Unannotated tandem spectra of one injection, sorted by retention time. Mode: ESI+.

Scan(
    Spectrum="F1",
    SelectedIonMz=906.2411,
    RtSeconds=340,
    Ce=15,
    mzs=[341.012, 355.064, 429.080, 221.079, 281.048, 906.245, 207.031, 266.994, 430.079, 147.062, 356.067, 222.083, 73.046, 491.043],
    intensities=[100, 84, 62, 56, 42, 42, 27, 26, 25, 23, 16, 16, 15, 11]
)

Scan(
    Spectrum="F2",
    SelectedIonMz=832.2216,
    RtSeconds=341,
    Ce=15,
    mzs=[355.063, 281.047, 221.082, 832.223, 266.995, 356.064, 282.048, 341.011, 147.063, 207.029, 326.965, 415.029, 357.066, 262.239],
    intensities=[100, 81, 57, 38, 32, 31, 27, 23, 22, 16, 15, 13, 12, 11]
)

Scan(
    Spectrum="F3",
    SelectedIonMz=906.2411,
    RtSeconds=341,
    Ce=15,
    mzs=[429.078, 355.064, 341.010, 281.043, 221.078, 342.009, 906.233, 415.030, 356.060, 430.082, 266.995, 147.060, 73.045, 282.047],
    intensities=[100, 97, 70, 59, 45, 36, 34, 33, 32, 29, 26, 24, 23, 23]
)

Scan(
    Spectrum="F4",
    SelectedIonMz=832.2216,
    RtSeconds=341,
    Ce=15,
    mzs=[355.063, 281.046, 221.083, 832.228, 356.062, 341.010, 266.992, 207.028, 147.064, 73.045, 357.066, 832.214, 430.082, 503.095],
    intensities=[100, 68, 44, 40, 36, 31, 27, 19, 18, 16, 15, 13, 12, 12]
)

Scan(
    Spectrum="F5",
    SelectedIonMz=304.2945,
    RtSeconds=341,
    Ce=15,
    mzs=[304.294, 212.234, 91.053, 213.237, 138.951, 92.057, 161.990, 66.042, 214.236, 201.867, 256.796, 242.987],
    intensities=[100, 64, 46, 13, 4, 3, 3, 2, 2, 2, 2, 2]
)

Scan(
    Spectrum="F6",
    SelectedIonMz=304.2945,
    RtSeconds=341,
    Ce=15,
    mzs=[304.295, 91.053, 212.233, 213.237, 214.241, 231.246, 291.234, 147.093, 170.908, 208.095],
    intensities=[100, 47, 45, 4, 4, 3, 2, 2, 2, 2]
)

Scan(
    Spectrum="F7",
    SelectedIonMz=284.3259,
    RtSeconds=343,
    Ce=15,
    mzs=[284.326, 145.096, 200.840, 194.113, 266.992, 188.067, 177.927, 268.779, 212.033, 63.012, 209.957, 109.893, 186.971, 80.928],
    intensities=[100, 19, 11, 11, 10, 9, 9, 9, 8, 8, 8, 8, 8, 8]
)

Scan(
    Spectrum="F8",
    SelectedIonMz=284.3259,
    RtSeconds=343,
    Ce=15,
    mzs=[284.327, 250.968, 106.052, 93.009, 144.056, 229.805, 269.299, 186.969, 241.115, 174.122, 204.979, 174.024, 225.030, 100.111],
    intensities=[100, 16, 14, 11, 9, 8, 8, 7, 7, 6, 6, 6, 6, 5]
)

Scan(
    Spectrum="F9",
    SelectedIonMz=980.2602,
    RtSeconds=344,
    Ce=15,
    mzs=[355.061, 429.081, 281.046, 341.009, 221.079, 980.252, 282.048, 430.083, 207.028, 911.437, 342.008, 222.085, 906.248, 503.095],
    intensities=[100, 100, 97, 74, 44, 44, 35, 35, 32, 28, 25, 23, 21, 18]
)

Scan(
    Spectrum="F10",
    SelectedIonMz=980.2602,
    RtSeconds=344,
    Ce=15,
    mzs=[281.048, 980.265, 221.079, 429.076, 355.062, 430.081, 341.010, 356.063, 207.029, 503.091, 282.048, 504.100, 416.029, 415.034],
    intensities=[100, 82, 73, 70, 51, 46, 44, 39, 34, 32, 31, 29, 25, 23]
)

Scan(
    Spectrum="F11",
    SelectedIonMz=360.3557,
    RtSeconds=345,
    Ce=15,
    mzs=[360.356, 268.295, 91.053, 269.297, 269.303, 121.062],
    intensities=[100, 48, 14, 6, 3, 1]
)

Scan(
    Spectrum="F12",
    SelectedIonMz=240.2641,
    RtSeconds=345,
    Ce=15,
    mzs=[240.264, 193.172, 142.004, 147.024, 98.974, 184.087, 164.117, 213.112, 100.029, 72.080, 105.065, 204.054, 154.092, 141.970],
    intensities=[100, 16, 12, 12, 11, 10, 9, 8, 8, 8, 7, 7, 7, 7]
)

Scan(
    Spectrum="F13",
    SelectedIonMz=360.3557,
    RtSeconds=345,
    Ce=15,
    mzs=[360.356, 268.294, 91.053, 269.297, 344.771, 269.289, 180.101, 164.067],
    intensities=[100, 32, 12, 7, 1, 1, 1, 1]
)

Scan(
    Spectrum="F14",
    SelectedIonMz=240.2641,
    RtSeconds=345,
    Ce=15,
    mzs=[240.265, 158.980, 98.976, 224.109, 134.057, 180.102, 169.008, 187.094, 160.881, 205.059, 100.023, 90.970, 133.921, 133.074],
    intensities=[100, 41, 33, 28, 21, 19, 19, 19, 17, 17, 16, 13, 12, 12]
)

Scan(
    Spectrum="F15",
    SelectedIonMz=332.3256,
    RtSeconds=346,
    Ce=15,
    mzs=[332.326, 240.264, 91.053, 241.268],
    intensities=[100, 48, 19, 9]
)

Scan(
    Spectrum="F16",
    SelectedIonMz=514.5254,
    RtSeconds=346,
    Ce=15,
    mzs=[514.524, 422.463, 423.465, 240.264, 227.248, 58.064, 167.106, 424.470, 242.285, 91.053, 242.269, 267.224, 241.267, 186.876],
    intensities=[100, 36, 17, 15, 5, 4, 4, 3, 3, 3, 3, 3, 3, 2]
)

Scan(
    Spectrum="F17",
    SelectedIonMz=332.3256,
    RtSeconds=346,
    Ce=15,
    mzs=[332.325, 240.264, 91.053, 241.267],
    intensities=[100, 49, 15, 10]
)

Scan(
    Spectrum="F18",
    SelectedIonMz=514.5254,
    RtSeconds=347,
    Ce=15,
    mzs=[514.524, 422.465, 240.265, 423.467, 347.145, 257.113, 423.458, 398.454, 241.269, 407.104, 406.975, 347.154, 151.069, 178.121],
    intensities=[100, 36, 23, 15, 6, 4, 3, 3, 3, 2, 2, 2, 2, 2]
)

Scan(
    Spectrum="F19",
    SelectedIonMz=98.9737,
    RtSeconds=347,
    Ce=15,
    mzs=[55.923, 91.941, 74.036, 82.904, 56.974, 90.029, 73.083, 86.040, 50.054, 79.028],
    intensities=[100, 53, 37, 35, 29, 26, 23, 18, 17, 14]
)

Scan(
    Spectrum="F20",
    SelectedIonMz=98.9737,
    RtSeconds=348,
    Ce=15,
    mzs=[69.937, 85.568, 64.568, 67.864, 58.466],
    intensities=[100, 85, 55, 36, 32]
)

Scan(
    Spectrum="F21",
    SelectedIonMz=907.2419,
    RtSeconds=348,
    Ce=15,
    mzs=[355.063, 341.014, 342.016, 429.081, 281.046, 907.233, 221.080, 356.066, 357.068, 341.007, 431.075, 222.082, 266.995, 147.063],
    intensities=[100, 71, 59, 56, 56, 55, 52, 43, 41, 36, 33, 29, 27, 26]
)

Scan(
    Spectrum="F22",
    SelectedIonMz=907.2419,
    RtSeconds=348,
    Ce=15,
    mzs=[355.062, 281.045, 429.080, 221.081, 907.234, 341.015, 342.007, 431.078, 266.997, 343.011, 357.060, 295.099, 147.062, 341.006],
    intensities=[100, 87, 77, 61, 48, 35, 26, 24, 24, 23, 18, 15, 15, 15]
)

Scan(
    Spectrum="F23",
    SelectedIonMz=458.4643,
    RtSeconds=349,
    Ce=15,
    mzs=[458.462, 366.404, 212.235, 367.403, 413.876, 91.055, 432.082, 321.958, 213.238, 235.909, 368.412, 160.073, 126.126, 58.064],
    intensities=[100, 69, 44, 12, 6, 6, 5, 5, 5, 4, 4, 4, 3, 3]
)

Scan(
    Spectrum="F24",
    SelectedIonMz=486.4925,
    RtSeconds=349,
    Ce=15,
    mzs=[486.494, 394.431, 395.439, 442.988, 396.440, 240.263, 226.248, 351.147, 201.110, 393.435, 470.210, 192.882, 261.154, 158.095],
    intensities=[100, 56, 19, 17, 11, 9, 7, 6, 5, 5, 4, 4, 4, 4]
)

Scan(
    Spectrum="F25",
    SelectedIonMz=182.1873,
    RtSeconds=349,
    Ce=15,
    mzs=[182.188, 100.111, 170.092, 101.113],
    intensities=[100, 31, 5, 4]
)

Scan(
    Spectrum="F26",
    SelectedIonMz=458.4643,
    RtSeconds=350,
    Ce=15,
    mzs=[458.462, 366.401, 212.234, 213.238, 58.065, 367.409, 417.321, 387.398, 154.084, 368.405, 167.105, 446.955, 164.141, 76.051],
    intensities=[100, 68, 34, 11, 10, 7, 5, 5, 5, 5, 4, 3, 3, 3]
)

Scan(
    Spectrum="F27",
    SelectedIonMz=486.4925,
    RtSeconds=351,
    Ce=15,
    mzs=[486.491, 394.431, 395.437, 486.500, 212.233, 240.262, 240.270, 333.149, 415.240, 241.265, 402.961, 91.054, 213.235, 202.082],
    intensities=[100, 49, 37, 33, 28, 12, 11, 8, 8, 6, 6, 5, 5, 4]
)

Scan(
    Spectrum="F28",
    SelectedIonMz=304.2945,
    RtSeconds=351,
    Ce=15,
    mzs=[304.293, 212.233, 91.054, 213.236, 92.056, 65.037, 138.087, 58.063, 133.072, 189.098, 176.946, 225.163],
    intensities=[100, 76, 28, 15, 5, 4, 3, 3, 3, 3, 2, 2]
)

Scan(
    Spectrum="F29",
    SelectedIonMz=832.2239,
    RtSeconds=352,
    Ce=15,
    mzs=[355.063, 281.047, 832.224, 221.080, 266.995, 282.046, 356.064, 341.011, 357.061, 221.085, 326.957, 207.029, 342.010, 147.062],
    intensities=[100, 55, 36, 26, 25, 21, 21, 19, 16, 14, 13, 12, 10, 10]
)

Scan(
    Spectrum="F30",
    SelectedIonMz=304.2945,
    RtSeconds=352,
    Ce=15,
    mzs=[304.294, 212.234, 91.053, 213.237, 148.994, 250.972, 247.054, 188.118, 117.071, 280.193, 214.239],
    intensities=[100, 67, 33, 10, 4, 3, 3, 3, 3, 2, 2]
)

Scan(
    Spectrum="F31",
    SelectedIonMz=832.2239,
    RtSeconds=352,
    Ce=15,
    mzs=[355.065, 281.046, 832.230, 266.994, 221.082, 429.083, 356.062, 341.010, 73.046, 342.011, 415.026, 357.069, 147.062, 222.082],
    intensities=[100, 70, 44, 37, 35, 26, 22, 21, 20, 14, 12, 12, 11, 11]
)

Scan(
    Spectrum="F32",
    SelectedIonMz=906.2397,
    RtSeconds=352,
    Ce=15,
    mzs=[429.080, 221.082, 355.064, 341.010, 430.082, 906.247, 341.017, 281.048, 342.012, 281.039, 356.063, 266.996, 343.004, 431.074],
    intensities=[100, 91, 85, 80, 54, 53, 36, 35, 24, 23, 22, 21, 18, 16]
)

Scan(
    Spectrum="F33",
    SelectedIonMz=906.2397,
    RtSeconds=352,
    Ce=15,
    mzs=[341.013, 906.236, 281.046, 429.081, 355.064, 221.080, 356.065, 430.082, 342.013, 266.993, 73.046, 357.064, 343.012, 282.050],
    intensities=[100, 85, 85, 76, 75, 71, 50, 41, 34, 25, 22, 22, 18, 15]
)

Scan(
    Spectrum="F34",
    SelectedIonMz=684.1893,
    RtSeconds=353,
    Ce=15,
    mzs=[341.011, 429.080, 147.062, 266.995, 355.066, 207.030, 221.079, 342.011, 324.980, 684.190, 343.007, 222.084, 430.084, 356.067],
    intensities=[100, 50, 35, 33, 33, 30, 27, 23, 23, 19, 19, 13, 11, 11]
)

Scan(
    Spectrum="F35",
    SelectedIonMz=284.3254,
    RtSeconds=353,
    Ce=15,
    mzs=[284.324, 284.330, 281.944, 186.971, 270.268, 243.116, 138.087, 135.937, 178.960, 226.133, 107.083, 118.066, 127.109, 255.130],
    intensities=[100, 89, 41, 33, 28, 26, 17, 17, 16, 16, 16, 14, 14, 14]
)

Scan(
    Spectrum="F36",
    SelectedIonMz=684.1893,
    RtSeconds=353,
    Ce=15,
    mzs=[341.012, 429.082, 430.081, 355.068, 342.011, 355.060, 684.181, 221.082, 343.015, 356.061, 431.078, 684.197, 225.036, 356.074],
    intensities=[100, 82, 39, 33, 29, 28, 25, 23, 21, 21, 20, 19, 18, 18]
)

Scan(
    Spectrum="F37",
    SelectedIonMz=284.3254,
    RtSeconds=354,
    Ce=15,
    mzs=[284.324, 266.991, 133.061, 166.081, 157.138, 205.085, 214.035, 223.932, 95.046, 194.117, 218.232, 242.206, 268.293, 178.961],
    intensities=[100, 14, 14, 9, 8, 7, 7, 7, 6, 6, 6, 6, 6, 6]
)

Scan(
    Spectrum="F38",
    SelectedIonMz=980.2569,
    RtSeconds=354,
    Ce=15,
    mzs=[281.047, 355.064, 341.012, 221.082, 429.081, 980.260, 282.047, 147.064, 207.029, 503.100, 342.013, 343.008, 932.191, 504.101],
    intensities=[100, 67, 65, 53, 52, 46, 27, 26, 25, 17, 17, 16, 16, 16]
)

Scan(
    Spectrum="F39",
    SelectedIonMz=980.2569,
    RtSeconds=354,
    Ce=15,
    mzs=[281.046, 429.080, 341.013, 980.260, 221.081, 355.060, 431.079, 147.063, 503.093, 357.065, 415.031, 266.994, 430.082, 282.048],
    intensities=[100, 70, 68, 65, 40, 40, 32, 27, 27, 25, 21, 20, 20, 20]
)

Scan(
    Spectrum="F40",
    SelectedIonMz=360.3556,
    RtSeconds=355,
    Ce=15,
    mzs=[360.355, 268.294, 91.053, 269.298, 157.934, 226.099, 262.215, 357.878, 92.058],
    intensities=[100, 39, 14, 5, 2, 2, 1, 1, 1]
)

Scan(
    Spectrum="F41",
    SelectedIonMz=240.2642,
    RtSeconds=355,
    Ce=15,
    mzs=[240.261, 195.904, 153.042, 197.122, 119.046, 234.892, 99.098, 213.103, 184.095, 184.084, 209.073, 98.974, 136.071, 158.980],
    intensities=[100, 35, 29, 25, 24, 23, 21, 20, 18, 18, 14, 13, 13, 13]
)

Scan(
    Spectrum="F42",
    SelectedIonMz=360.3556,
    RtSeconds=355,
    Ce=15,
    mzs=[360.356, 268.296, 91.053, 269.298, 269.292, 92.058, 137.058, 89.058, 150.099, 68.045, 71.083, 243.155],
    intensities=[100, 31, 9, 8, 2, 2, 2, 1, 1, 1, 1, 1]
)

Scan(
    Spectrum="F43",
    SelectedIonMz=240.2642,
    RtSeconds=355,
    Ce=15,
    mzs=[240.266, 201.112, 206.056, 140.068, 149.057, 122.085, 140.966, 99.927, 121.029, 164.101, 169.177, 195.008, 180.060, 162.062],
    intensities=[100, 31, 23, 22, 22, 21, 20, 16, 15, 14, 13, 12, 12, 9]
)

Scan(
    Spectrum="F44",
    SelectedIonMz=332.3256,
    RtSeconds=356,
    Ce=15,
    mzs=[332.325, 240.264, 91.053, 241.267, 92.056],
    intensities=[100, 46, 17, 10, 2]
)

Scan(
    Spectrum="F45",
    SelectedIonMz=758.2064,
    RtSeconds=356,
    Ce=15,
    mzs=[281.046, 341.008, 503.097, 282.045, 221.080, 429.085, 355.065, 504.100, 326.958, 758.203, 147.062, 149.044, 207.029, 283.042],
    intensities=[100, 68, 32, 31, 28, 28, 27, 26, 24, 23, 22, 20, 19, 19]
)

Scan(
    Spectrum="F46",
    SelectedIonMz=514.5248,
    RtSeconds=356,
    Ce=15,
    mzs=[514.526, 422.463, 240.265, 423.470, 493.507, 424.473, 361.665, 269.301, 455.120, 478.511, 194.089, 241.263, 125.098, 360.156],
    intensities=[100, 31, 17, 12, 3, 2, 2, 2, 2, 2, 2, 2, 1, 1]
)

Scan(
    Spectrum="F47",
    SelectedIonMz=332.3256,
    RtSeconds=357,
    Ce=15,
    mzs=[332.325, 240.264, 91.053, 241.267],
    intensities=[100, 42, 16, 9]
)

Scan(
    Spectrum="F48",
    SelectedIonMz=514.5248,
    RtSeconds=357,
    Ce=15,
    mzs=[514.523, 422.462, 240.264, 423.473, 422.472, 424.474, 395.280, 318.308, 292.164, 268.291, 243.040, 423.460, 423.183, 322.116],
    intensities=[100, 33, 15, 14, 12, 5, 4, 4, 3, 3, 3, 2, 2, 2]
)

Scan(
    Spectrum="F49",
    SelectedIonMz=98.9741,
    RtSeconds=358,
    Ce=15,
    mzs=[94.081, 88.914, 50.960, 76.023, 59.965, 71.085, 78.077, 91.937, 79.036, 61.943, 51.975, 70.877, 72.106],
    intensities=[100, 88, 80, 75, 73, 71, 71, 57, 45, 43, 37, 34, 31]
)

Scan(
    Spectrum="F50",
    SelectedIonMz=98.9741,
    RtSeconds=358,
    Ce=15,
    mzs=[72.743],
    intensities=[100]
)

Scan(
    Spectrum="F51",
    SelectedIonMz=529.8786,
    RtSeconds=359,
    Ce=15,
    mzs=[316.687, 135.953, 106.861, 519.306, 486.297, 419.063, 370.380, 500.182, 174.810, 406.686, 253.102, 276.868, 239.914, 246.044],
    intensities=[100, 54, 54, 47, 45, 44, 40, 34, 31, 29, 26, 26, 24, 24]
)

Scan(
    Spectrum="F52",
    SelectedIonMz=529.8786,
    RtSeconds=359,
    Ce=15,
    mzs=[370.988, 256.262, 413.847, 284.913, 182.076, 235.140, 240.265, 407.130, 458.300, 381.100, 514.403, 160.116, 386.156, 438.451],
    intensities=[100, 95, 93, 88, 83, 81, 81, 78, 73, 71, 71, 61, 59, 59]
)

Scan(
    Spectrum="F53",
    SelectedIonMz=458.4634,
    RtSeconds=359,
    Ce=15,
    mzs=[458.464, 366.404, 212.237, 366.396, 367.398, 255.210, 212.229, 367.406, 58.064, 421.165, 95.108, 197.883, 422.056, 218.156],
    intensities=[100, 37, 16, 15, 5, 5, 5, 5, 4, 4, 4, 3, 3, 3]
)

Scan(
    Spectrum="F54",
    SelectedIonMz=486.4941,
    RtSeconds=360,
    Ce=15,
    mzs=[486.494, 394.434, 212.230, 240.268, 395.440, 213.238, 226.247, 313.266, 288.116, 481.736, 165.070, 459.790, 124.073, 403.857],
    intensities=[100, 85, 11, 8, 8, 8, 8, 7, 7, 7, 6, 6, 6, 6]
)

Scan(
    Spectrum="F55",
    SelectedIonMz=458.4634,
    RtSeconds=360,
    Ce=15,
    mzs=[458.463, 366.402, 212.234, 367.408, 177.097, 376.108, 376.155, 411.170, 258.166, 192.108, 290.914, 236.123, 187.091, 105.066],
    intensities=[100, 72, 32, 8, 5, 5, 4, 4, 4, 3, 3, 3, 3, 3]
)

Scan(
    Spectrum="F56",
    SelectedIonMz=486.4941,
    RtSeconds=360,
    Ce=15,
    mzs=[486.495, 394.430, 394.439, 395.438, 212.232, 240.267, 139.078, 240.262, 91.052, 365.102, 247.041, 315.121, 327.806, 396.441],
    intensities=[100, 32, 24, 15, 14, 11, 7, 5, 4, 4, 4, 4, 4, 3]
)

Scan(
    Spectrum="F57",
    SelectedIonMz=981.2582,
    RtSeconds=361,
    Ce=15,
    mzs=[281.045, 355.064, 341.012, 981.253, 429.081, 221.080, 356.067, 503.098, 282.045, 342.014, 341.002, 504.100, 222.080, 147.067],
    intensities=[100, 64, 56, 51, 50, 39, 28, 22, 21, 20, 15, 15, 13, 13]
)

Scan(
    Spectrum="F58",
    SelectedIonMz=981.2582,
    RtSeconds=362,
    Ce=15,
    mzs=[281.049, 341.012, 981.248, 281.043, 221.082, 355.063, 356.062, 981.272, 429.080, 342.011, 147.062, 430.083, 503.094, 282.048],
    intensities=[100, 90, 89, 82, 80, 73, 67, 58, 56, 55, 52, 47, 42, 41]
)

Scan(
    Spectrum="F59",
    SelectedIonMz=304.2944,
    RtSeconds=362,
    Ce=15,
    mzs=[304.295, 212.233, 91.053, 213.237, 58.065, 250.966, 232.079, 186.971, 143.073, 121.124, 295.126, 138.088, 128.113, 147.025],
    intensities=[100, 54, 35, 12, 4, 4, 3, 2, 2, 2, 2, 2, 2, 2]
)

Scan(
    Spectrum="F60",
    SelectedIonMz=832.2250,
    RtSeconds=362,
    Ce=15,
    mzs=[355.062, 281.045, 832.229, 356.061, 221.082, 341.011, 832.215, 415.032, 326.962, 357.061, 207.027, 283.046, 266.999, 147.063],
    intensities=[100, 67, 37, 36, 29, 21, 19, 18, 16, 15, 14, 14, 14, 12]
)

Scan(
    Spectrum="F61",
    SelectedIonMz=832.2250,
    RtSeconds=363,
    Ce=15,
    mzs=[355.064, 281.045, 221.081, 356.063, 341.013, 832.216, 832.235, 357.059, 415.026, 222.080, 147.064, 266.993, 73.045, 326.955],
    intensities=[100, 70, 50, 29, 28, 23, 17, 17, 16, 15, 15, 14, 13, 10]
)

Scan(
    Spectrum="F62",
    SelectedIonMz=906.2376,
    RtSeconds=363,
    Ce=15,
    mzs=[355.061, 429.081, 341.012, 906.245, 221.081, 281.045, 356.063, 430.078, 207.029, 147.063, 357.061, 266.991, 282.046, 342.008],
    intensities=[100, 83, 74, 66, 50, 43, 34, 32, 27, 22, 18, 17, 16, 13]
)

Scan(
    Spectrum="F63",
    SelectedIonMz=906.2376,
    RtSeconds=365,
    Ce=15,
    mzs=[341.011, 355.063, 281.045, 429.086, 356.065, 906.229, 431.076, 430.083, 221.080, 357.061, 906.244, 429.075, 400.976, 342.011],
    intensities=[100, 96, 68, 51, 40, 31, 30, 30, 27, 26, 26, 23, 23, 20]
)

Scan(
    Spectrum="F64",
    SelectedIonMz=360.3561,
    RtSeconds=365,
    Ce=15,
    mzs=[360.355, 268.294, 91.053, 269.297, 92.057, 166.860, 115.101, 208.125, 119.080, 278.966],
    intensities=[100, 39, 12, 6, 2, 1, 1, 1, 1, 1]
)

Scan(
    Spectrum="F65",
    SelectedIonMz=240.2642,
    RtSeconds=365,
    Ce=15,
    mzs=[240.266, 117.906, 197.089, 195.151, 134.833, 158.974, 180.099, 155.107, 105.069, 125.110, 96.067, 98.977, 148.874, 93.068],
    intensities=[100, 16, 13, 10, 8, 7, 7, 6, 6, 5, 5, 5, 5, 5]
)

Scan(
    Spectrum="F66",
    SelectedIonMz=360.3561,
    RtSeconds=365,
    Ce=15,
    mzs=[360.356, 268.295, 91.053, 269.297, 232.143, 92.057, 213.052, 197.094, 345.260, 196.093, 247.869, 258.172],
    intensities=[100, 41, 25, 9, 3, 2, 2, 2, 2, 1, 1, 1]
)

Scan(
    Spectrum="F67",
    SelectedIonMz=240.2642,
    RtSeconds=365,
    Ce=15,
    mzs=[240.262, 194.114, 93.056, 196.059, 152.073, 152.109, 130.023, 205.127, 153.069, 112.085, 140.142, 213.042, 225.153, 69.028],
    intensities=[100, 14, 13, 13, 11, 10, 8, 8, 8, 8, 6, 6, 6, 6]
)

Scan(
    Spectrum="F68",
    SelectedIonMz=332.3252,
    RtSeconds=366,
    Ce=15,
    mzs=[332.325, 240.264, 91.053, 241.268],
    intensities=[100, 48, 21, 9]
)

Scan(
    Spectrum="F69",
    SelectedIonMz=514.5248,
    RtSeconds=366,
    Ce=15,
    mzs=[514.523, 422.462, 240.265, 423.465, 424.475, 213.240, 241.269, 423.475, 407.319, 233.203, 474.855, 415.855, 198.121, 475.511],
    intensities=[100, 35, 13, 12, 5, 5, 4, 3, 3, 3, 3, 2, 2, 2]
)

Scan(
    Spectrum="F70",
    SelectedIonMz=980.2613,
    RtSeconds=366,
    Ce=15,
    mzs=[281.046, 980.257, 355.061, 341.012, 221.082, 429.083, 101.119, 429.073, 504.098, 207.028, 222.084, 430.080, 503.103, 147.062],
    intensities=[100, 85, 75, 64, 45, 38, 26, 24, 23, 22, 18, 18, 18, 15]
)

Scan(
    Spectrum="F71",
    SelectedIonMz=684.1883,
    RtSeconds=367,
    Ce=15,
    mzs=[355.061, 429.077, 341.012, 147.062, 266.999, 266.992, 221.079, 342.011, 356.063, 684.189, 222.080, 281.046, 444.459, 207.027],
    intensities=[100, 87, 79, 68, 55, 52, 50, 48, 28, 25, 24, 23, 19, 19]
)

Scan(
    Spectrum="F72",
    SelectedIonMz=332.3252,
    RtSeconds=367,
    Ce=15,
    mzs=[332.325, 240.264, 91.053, 241.267, 92.057],
    intensities=[100, 43, 18, 9, 2]
)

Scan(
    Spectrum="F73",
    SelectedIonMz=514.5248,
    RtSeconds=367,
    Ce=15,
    mzs=[514.524, 422.465, 240.267, 423.464, 226.248, 240.261, 403.106, 423.484, 425.472, 507.010, 241.271, 286.900, 254.281, 330.125],
    intensities=[100, 28, 14, 6, 6, 5, 3, 3, 3, 2, 2, 2, 2, 2]
)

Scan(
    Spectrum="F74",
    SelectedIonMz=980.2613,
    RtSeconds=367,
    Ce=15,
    mzs=[281.045, 341.013, 221.079, 429.080, 980.252, 355.064, 430.081, 356.066, 266.994, 342.010, 355.058, 282.053, 504.093, 207.029],
    intensities=[100, 73, 73, 61, 55, 43, 33, 32, 27, 25, 23, 21, 21, 21]
)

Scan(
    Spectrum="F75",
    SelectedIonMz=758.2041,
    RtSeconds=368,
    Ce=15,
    mzs=[281.045, 341.013, 355.065, 758.199, 503.097, 221.080, 342.013, 207.028, 207.033, 341.007, 415.032, 147.062, 429.082, 282.048],
    intensities=[100, 36, 26, 22, 21, 21, 21, 16, 16, 16, 15, 11, 11, 9]
)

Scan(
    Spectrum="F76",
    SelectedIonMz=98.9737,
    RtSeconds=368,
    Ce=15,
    mzs=[88.986, 50.057, 93.894, 95.998, 77.986, 83.975, 84.101, 64.070, 59.069],
    intensities=[100, 43, 42, 41, 33, 25, 25, 24, 22]
)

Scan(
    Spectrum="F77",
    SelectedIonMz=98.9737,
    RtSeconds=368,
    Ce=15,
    mzs=[85.803, 75.077, 87.506],
    intensities=[100, 23, 23]
)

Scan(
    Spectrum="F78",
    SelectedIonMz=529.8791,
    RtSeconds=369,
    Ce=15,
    mzs=[310.252, 272.793, 300.854, 355.812, 372.928, 206.991, 525.176, 408.215, 106.899, 489.211, 145.148, 446.424, 426.896, 332.153],
    intensities=[100, 85, 65, 64, 62, 60, 60, 52, 50, 48, 47, 46, 45, 44]
)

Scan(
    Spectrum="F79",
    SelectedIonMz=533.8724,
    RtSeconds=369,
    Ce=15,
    mzs=[281.044, 336.144, 209.020, 452.224, 369.740, 415.022, 200.844, 480.383, 67.042, 147.063, 386.986, 297.820, 207.100, 310.229],
    intensities=[100, 92, 87, 84, 65, 57, 55, 49, 48, 48, 45, 44, 43, 43]
)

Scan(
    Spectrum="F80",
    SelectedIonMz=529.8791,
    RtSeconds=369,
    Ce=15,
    mzs=[410.657, 182.952, 186.876, 512.312, 317.228, 259.090, 240.261, 427.226, 288.122, 162.125, 366.200, 411.188, 437.450, 388.146],
    intensities=[100, 56, 44, 41, 38, 37, 34, 32, 30, 26, 26, 26, 23, 22]
)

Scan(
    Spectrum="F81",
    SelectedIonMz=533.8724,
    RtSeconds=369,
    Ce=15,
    mzs=[281.045, 235.163, 205.037, 147.062, 154.085, 457.177, 498.372, 507.002, 130.861, 488.145, 370.141, 321.156, 379.124, 431.238],
    intensities=[100, 76, 71, 49, 48, 43, 42, 41, 41, 39, 38, 37, 35, 35]
)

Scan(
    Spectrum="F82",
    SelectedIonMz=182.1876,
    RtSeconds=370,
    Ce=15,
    mzs=[182.186, 182.189, 106.063, 120.087, 121.075, 67.951, 173.041, 136.985, 122.069, 175.036, 76.910, 56.029, 109.064, 137.074],
    intensities=[100, 67, 44, 36, 26, 23, 23, 22, 21, 19, 18, 17, 17, 17]
)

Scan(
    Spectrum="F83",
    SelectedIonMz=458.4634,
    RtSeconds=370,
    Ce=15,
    mzs=[458.465, 366.400, 367.405, 212.232, 198.215, 249.033, 415.470, 184.127, 111.064, 219.096, 201.087, 446.520, 199.102, 259.131],
    intensities=[100, 45, 25, 19, 8, 4, 4, 3, 3, 3, 3, 3, 3, 3]
)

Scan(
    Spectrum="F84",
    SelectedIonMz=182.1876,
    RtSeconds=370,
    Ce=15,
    mzs=[182.187, 83.083, 100.111, 98.973, 167.028, 165.097, 108.079, 137.105, 100.075, 106.063, 155.086, 154.085],
    intensities=[100, 25, 23, 21, 11, 10, 9, 7, 6, 5, 4, 4]
)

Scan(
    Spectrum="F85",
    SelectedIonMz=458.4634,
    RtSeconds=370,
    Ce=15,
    mzs=[458.464, 366.402, 212.233, 198.219, 111.126, 367.404, 213.235, 384.131, 316.177, 327.071, 351.138, 96.919, 148.113, 207.181],
    intensities=[100, 42, 24, 5, 5, 5, 4, 3, 3, 3, 3, 3, 3, 2]
)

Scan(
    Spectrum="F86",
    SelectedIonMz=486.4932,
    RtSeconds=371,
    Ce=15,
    mzs=[486.494, 394.433, 240.268, 417.135, 403.084, 172.027, 212.233, 395.431, 352.721, 226.249, 349.718, 323.205, 184.004, 223.066],
    intensities=[100, 67, 13, 13, 12, 12, 12, 12, 9, 7, 7, 6, 6, 6]
)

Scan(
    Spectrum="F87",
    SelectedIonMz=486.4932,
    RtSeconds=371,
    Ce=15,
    mzs=[486.493, 394.432, 395.438, 320.943, 212.232, 92.057, 324.213, 270.100, 372.798, 240.258, 202.067, 410.030, 240.268, 351.149],
    intensities=[100, 44, 13, 9, 8, 6, 5, 5, 5, 5, 4, 4, 4, 4]
)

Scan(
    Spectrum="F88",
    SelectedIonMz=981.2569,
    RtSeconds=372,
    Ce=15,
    mzs=[281.046, 341.010, 221.080, 981.255, 355.064, 429.077, 266.994, 356.067, 222.080, 503.091, 282.042, 147.061, 356.055, 965.570],
    intensities=[100, 61, 56, 46, 41, 26, 20, 18, 18, 18, 17, 17, 16, 15]
)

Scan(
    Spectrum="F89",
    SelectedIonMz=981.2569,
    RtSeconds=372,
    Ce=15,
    mzs=[281.045, 355.066, 341.010, 981.262, 503.099, 342.010, 221.080, 282.047, 147.061, 429.076, 207.031, 222.081, 429.086, 117.146],
    intensities=[100, 62, 38, 34, 31, 30, 25, 25, 24, 22, 21, 20, 19, 18]
)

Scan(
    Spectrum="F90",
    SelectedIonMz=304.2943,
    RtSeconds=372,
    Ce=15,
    mzs=[304.294, 91.053, 212.233, 213.237, 92.058, 275.798, 151.948, 265.253, 107.079, 125.013, 62.003, 86.075, 194.011, 202.154],
    intensities=[100, 40, 40, 5, 4, 3, 2, 2, 2, 2, 2, 2, 2, 2]
)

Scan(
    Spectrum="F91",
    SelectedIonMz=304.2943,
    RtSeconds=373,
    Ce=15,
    mzs=[304.294, 212.233, 91.053, 213.237, 92.055, 166.086, 174.123, 196.929, 206.103, 199.040],
    intensities=[100, 48, 34, 6, 4, 2, 2, 2, 2, 2]
)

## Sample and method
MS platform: Waters SYNAPT G2-S
